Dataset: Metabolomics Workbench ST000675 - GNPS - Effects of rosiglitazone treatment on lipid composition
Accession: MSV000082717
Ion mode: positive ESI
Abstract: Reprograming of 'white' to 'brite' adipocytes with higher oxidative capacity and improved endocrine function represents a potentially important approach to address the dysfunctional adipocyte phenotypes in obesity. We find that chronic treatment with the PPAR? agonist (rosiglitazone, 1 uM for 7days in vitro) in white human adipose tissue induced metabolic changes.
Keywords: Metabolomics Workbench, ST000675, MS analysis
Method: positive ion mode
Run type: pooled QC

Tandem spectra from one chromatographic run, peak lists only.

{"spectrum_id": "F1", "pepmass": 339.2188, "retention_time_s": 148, "mz": [98.9793, 153.0191, 158.9912, 159.0003, 214.0835, 219.0151, 321.1981, 321.2179], "intensity": [587, 254, 337, 52, 180, 586, 479, 999]}

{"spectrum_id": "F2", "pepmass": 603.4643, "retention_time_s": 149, "mz": [321.2127, 339.2179, 483.1644, 542.2258, 542.2347, 603.4684], "intensity": [999, 29, 46, 73, 24, 626]}

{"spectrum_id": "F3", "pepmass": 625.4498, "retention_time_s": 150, "mz": [59.0660, 503.1697, 563.3353, 625.4543], "intensity": [35, 102, 27, 999]}

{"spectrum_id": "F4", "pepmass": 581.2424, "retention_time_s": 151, "mz": [147.1160, 163.0154, 239.0500, 337.0247, 393.0940, 413.0493, 469.1204, 469.1437, 525.1810, 579.3947, 581.2451], "intensity": [10, 6, 15, 110, 63, 22, 39, 6, 241, 17, 999]}

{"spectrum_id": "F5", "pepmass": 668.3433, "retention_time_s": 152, "mz": [337.0175, 525.1754, 525.2158, 581.2433, 637.3085, 651.2941, 654.3367, 659.2769, 661.3007, 668.3454], "intensity": [98, 41, 27, 622, 999, 30, 314, 46, 160, 245]}

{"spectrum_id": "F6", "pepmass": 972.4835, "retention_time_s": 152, "mz": [525.1787, 581.2411, 637.3053, 638.3115, 654.3315, 972.4811], "intensity": [20, 186, 999, 37, 245, 190]}

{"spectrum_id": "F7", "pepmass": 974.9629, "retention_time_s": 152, "mz": [525.1802, 581.2414, 582.2383, 584.2592, 637.3053, 638.3063, 639.3174, 640.3104, 654.3336, 655.3099, 656.3441, 659.2866, 660.2912, 974.9608], "intensity": [22, 171, 20, 21, 999, 126, 106, 23, 213, 31, 35, 786, 47, 613]}

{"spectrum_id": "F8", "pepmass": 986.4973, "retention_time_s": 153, "mz": [525.1770, 581.2449, 637.3069, 638.3089, 654.3312, 659.2837, 660.2719, 675.2801, 676.2634, 677.2676, 682.3669, 986.4973], "intensity": [33, 229, 964, 38, 178, 53, 30, 29, 46, 28, 999, 401]}

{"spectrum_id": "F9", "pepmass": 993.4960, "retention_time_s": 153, "mz": [525.1766, 581.2537, 582.2307, 637.3012, 638.3008, 654.3180, 654.3455, 655.3526, 659.2839, 660.2756, 660.3101, 695.3596, 695.3810, 696.3671, 696.3947, 948.6096, 993.4973], "intensity": [155, 163, 277, 999, 74, 288, 92, 86, 167, 69, 52, 356, 30, 576, 30, 62, 99]}

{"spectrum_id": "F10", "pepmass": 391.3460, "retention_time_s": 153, "mz": [121.0308, 135.1144, 149.0221, 167.0336, 195.1241, 251.0448, 279.1612, 308.1753], "intensity": [57, 30, 999, 173, 115, 160, 144, 23]}

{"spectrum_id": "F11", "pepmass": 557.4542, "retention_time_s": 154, "mz": [135.1193, 215.1735, 372.2411, 437.3289, 557.4579], "intensity": [30, 37, 16, 18, 999]}

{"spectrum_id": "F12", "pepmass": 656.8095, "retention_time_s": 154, "mz": [337.0235, 526.1863, 527.1870, 581.2433, 582.2484, 583.2496, 637.3068, 638.3163, 639.3119, 640.3143, 654.3322, 656.8113], "intensity": [24, 40, 79, 126, 73, 378, 273, 31, 999, 26, 38, 80]}

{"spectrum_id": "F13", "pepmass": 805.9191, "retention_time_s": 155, "mz": [321.2057, 581.2477, 637.2839, 637.3126, 656.2762, 659.2857, 769.3756, 797.4146, 805.9181], "intensity": [85, 442, 92, 720, 61, 280, 209, 999, 770]}

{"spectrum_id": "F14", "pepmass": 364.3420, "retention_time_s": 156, "mz": [84.0777, 89.0620, 133.0883, 151.0966, 305.1995, 329.2573, 347.3195], "intensity": [32, 263, 102, 999, 62, 21, 462]}

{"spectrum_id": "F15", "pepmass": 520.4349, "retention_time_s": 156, "mz": [153.0926, 184.0726, 187.1482, 201.1561, 223.1725, 239.1678, 251.2048, 315.2484, 377.0967, 433.1592, 467.3973, 485.4116, 502.3293, 503.2353, 503.4120, 520.4374], "intensity": [26, 387, 71, 30, 78, 32, 33, 74, 304, 217, 173, 356, 367, 199, 999, 190]}

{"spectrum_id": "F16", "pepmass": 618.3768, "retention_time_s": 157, "mz": [88.0739, 88.1145, 338.2482, 339.2616, 340.2563, 531.2625, 531.2820, 559.1577, 559.2037, 618.3793], "intensity": [26, 424, 17, 189, 172, 43, 43, 140, 88, 999]}

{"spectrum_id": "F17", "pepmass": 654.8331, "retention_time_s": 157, "mz": [337.0239, 393.0873, 469.1195, 525.1817, 581.2439, 582.2474, 637.3058, 638.3115], "intensity": [51, 48, 31, 164, 580, 61, 999, 157]}

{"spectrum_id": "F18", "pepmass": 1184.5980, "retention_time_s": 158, "mz": [119.0860, 397.2008, 411.1808, 531.2754, 548.3008, 637.3076, 654.3358, 1184.6038], "intensity": [30, 61, 30, 999, 104, 119, 44, 470]}

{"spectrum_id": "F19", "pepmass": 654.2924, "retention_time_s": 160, "mz": [337.0240, 393.0866, 469.1172, 525.1809, 581.2432, 637.3052], "intensity": [34, 38, 25, 130, 417, 999]}

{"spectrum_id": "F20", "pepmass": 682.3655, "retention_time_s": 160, "mz": [337.0199, 393.0848, 469.1165, 525.1783, 581.2423, 637.3063, 682.3634], "intensity": [6, 10, 6, 31, 120, 227, 999]}

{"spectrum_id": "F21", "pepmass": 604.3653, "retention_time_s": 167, "mz": [74.0982, 397.2039, 516.1137, 531.2613, 531.2800, 531.3101, 560.2761, 604.3724], "intensity": [231, 52, 29, 90, 100, 90, 61, 999]}

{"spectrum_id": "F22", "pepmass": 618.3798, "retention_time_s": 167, "mz": [88.0764, 88.1135, 119.0877, 219.1739, 279.2195, 337.2354, 340.2591, 382.1816, 397.2068, 400.1954, 500.1794, 514.1069, 531.2728, 531.2906, 533.3828, 559.1675, 559.3628, 560.3693, 618.3710], "intensity": [11, 240, 6, 46, 9, 6, 6, 37, 7, 26, 8, 15, 43, 11, 8, 16, 12, 28, 999]}

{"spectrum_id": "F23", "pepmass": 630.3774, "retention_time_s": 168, "mz": [83.0837, 100.1136, 119.0857, 133.0654, 243.1063, 263.1244, 263.1334, 307.1197, 397.1991, 411.1719, 411.1909, 449.2401, 531.2749, 630.3745], "intensity": [18, 185, 139, 27, 22, 17, 15, 20, 62, 22, 23, 14, 544, 999]}

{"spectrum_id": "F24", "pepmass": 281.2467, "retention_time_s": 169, "mz": [84.0790, 98.9757, 100.9801, 102.9771, 112.0492, 127.0891, 138.0290, 150.0260, 151.0319, 156.0757, 158.9946, 159.0267, 159.0359, 159.9959, 161.0114, 197.0991, 197.1377, 198.1189, 202.0497, 203.0541, 221.0060, 239.1527, 253.1805, 281.2453], "intensity": [39, 238, 395, 43, 89, 475, 82, 490, 207, 210, 89, 89, 266, 160, 534, 296, 473, 237, 259, 780, 250, 999, 201, 118]}

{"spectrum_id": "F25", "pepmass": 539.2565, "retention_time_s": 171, "mz": [57.0692, 107.0511, 107.0651, 115.0541, 131.0483, 131.0902, 133.0712, 141.0693, 144.0511, 147.0877, 159.0798, 175.0147, 184.0720, 226.1574, 231.0812, 253.1233, 483.1763, 483.1945, 522.4269, 539.2599], "intensity": [9, 53, 8, 17, 26, 43, 13, 17, 8, 19, 353, 129, 35, 12, 98, 49, 42, 143, 132, 999]}

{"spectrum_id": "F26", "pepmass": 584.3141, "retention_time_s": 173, "mz": [107.0496, 131.0879, 159.0801, 175.0134, 231.0822, 253.1232, 287.1386, 373.0894, 483.1909, 539.2545, 584.3107], "intensity": [56, 42, 259, 84, 87, 32, 24, 44, 137, 999, 773]}

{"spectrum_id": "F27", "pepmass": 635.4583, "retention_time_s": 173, "mz": [59.0662, 337.2079, 355.2122, 355.2350, 532.2858, 553.2717, 635.4490], "intensity": [51, 74, 278, 76, 31, 63, 999]}

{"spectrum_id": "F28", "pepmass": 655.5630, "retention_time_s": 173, "mz": [59.0635, 525.1849, 526.1923, 581.2406, 582.2433, 637.3059, 638.3049, 655.5625], "intensity": [60, 43, 97, 82, 377, 28, 999, 515]}

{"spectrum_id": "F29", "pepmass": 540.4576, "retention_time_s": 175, "mz": [107.0451, 131.0888, 159.0790, 160.0822, 175.0171, 231.0774, 232.0843, 237.1875, 387.3289, 393.3659, 478.2775, 487.4108, 487.4248, 505.4171, 523.4364], "intensity": [288, 58, 999, 448, 469, 616, 77, 312, 299, 301, 222, 224, 335, 854, 695]}

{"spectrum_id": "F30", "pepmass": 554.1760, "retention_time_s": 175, "mz": [73.0475, 178.9706, 207.0338, 223.0634, 267.0007, 281.0519, 297.0871, 341.0210, 355.0711, 371.1020, 445.1288, 503.1060, 519.1449, 537.1560, 554.1797], "intensity": [27, 21, 136, 282, 218, 277, 83, 26, 768, 999, 41, 31, 46, 56, 201]}

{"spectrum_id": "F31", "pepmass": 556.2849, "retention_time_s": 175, "mz": [73.0498, 159.0813, 175.0185, 207.0303, 208.0311, 208.0369, 223.0640, 224.0647, 225.0633, 231.0777, 267.0034, 268.0011, 268.9962, 269.0179, 281.0528, 283.0470, 283.0625, 297.0827, 299.0819, 343.0160, 355.0709, 356.0699, 357.0688, 371.0999, 372.0980, 372.1092, 373.0988, 447.1208, 483.1862, 483.2001, 521.1322, 539.1521, 539.2598, 556.2791], "intensity": [28, 122, 31, 151, 45, 25, 189, 51, 195, 29, 161, 107, 168, 25, 186, 169, 29, 44, 30, 116, 210, 208, 588, 430, 64, 90, 999, 91, 42, 28, 193, 80, 704, 101]}

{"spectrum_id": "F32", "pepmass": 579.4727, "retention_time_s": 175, "mz": [59.0631, 119.0875, 120.0890, 120.1008, 400.2159, 534.2892, 543.4744, 561.4774, 561.4989, 579.4813], "intensity": [117, 5, 49, 11, 40, 115, 46, 93, 59, 999]}

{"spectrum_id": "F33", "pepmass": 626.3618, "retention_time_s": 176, "mz": [88.1144, 502.1991, 626.3654], "intensity": [225, 15, 999]}

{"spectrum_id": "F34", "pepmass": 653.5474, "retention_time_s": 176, "mz": [59.0610, 123.0933, 549.2668, 553.3113, 580.2399, 593.4352, 609.3466, 636.3122, 636.3295, 636.3515, 653.5381], "intensity": [188, 282, 206, 276, 212, 571, 289, 246, 123, 74, 999]}

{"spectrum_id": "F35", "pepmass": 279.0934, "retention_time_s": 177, "mz": [98.9769, 116.9877, 149.0240, 158.9966, 159.0312, 201.0448, 219.0088, 219.0502, 219.0669, 279.0941], "intensity": [999, 66, 585, 550, 390, 414, 90, 226, 30, 881]}

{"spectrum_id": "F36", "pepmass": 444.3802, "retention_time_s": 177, "mz": [59.0622, 59.0707, 408.3874, 444.3743], "intensity": [383, 77, 303, 999]}

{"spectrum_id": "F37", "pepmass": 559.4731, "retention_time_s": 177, "mz": [358.0826, 360.0604, 374.0995, 375.0993, 376.0977, 376.1169, 542.1187, 559.4738], "intensity": [150, 113, 77, 38, 38, 115, 138, 999]}

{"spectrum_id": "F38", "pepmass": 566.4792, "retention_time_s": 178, "mz": [165.1230, 177.1577, 251.1998, 284.2957, 503.4031, 503.4157, 506.2889, 506.3413, 521.4176, 521.4570, 531.4433, 548.3870, 549.2814, 549.4583, 566.4738], "intensity": [19, 40, 24, 13, 187, 34, 34, 102, 461, 17, 313, 18, 36, 264, 999]}

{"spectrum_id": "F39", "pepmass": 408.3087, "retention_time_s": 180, "mz": [81.0155, 81.0233, 84.0809, 149.0218, 150.0915, 164.1069, 178.1193, 206.1398, 221.1742, 248.1672, 250.1788, 250.1957, 266.1707, 279.1591, 306.1840, 362.2986, 373.0865, 391.2877, 406.2980, 408.3090], "intensity": [70, 70, 24, 392, 119, 25, 69, 19, 546, 102, 597, 103, 384, 163, 68, 222, 50, 154, 157, 999]}

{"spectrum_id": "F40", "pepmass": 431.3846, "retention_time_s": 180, "mz": [59.0613, 163.1524, 173.1320, 191.1428, 208.1702, 209.1477, 228.1948, 244.1900, 413.3457, 431.3799], "intensity": [28, 47, 72, 51, 53, 80, 222, 158, 112, 999]}
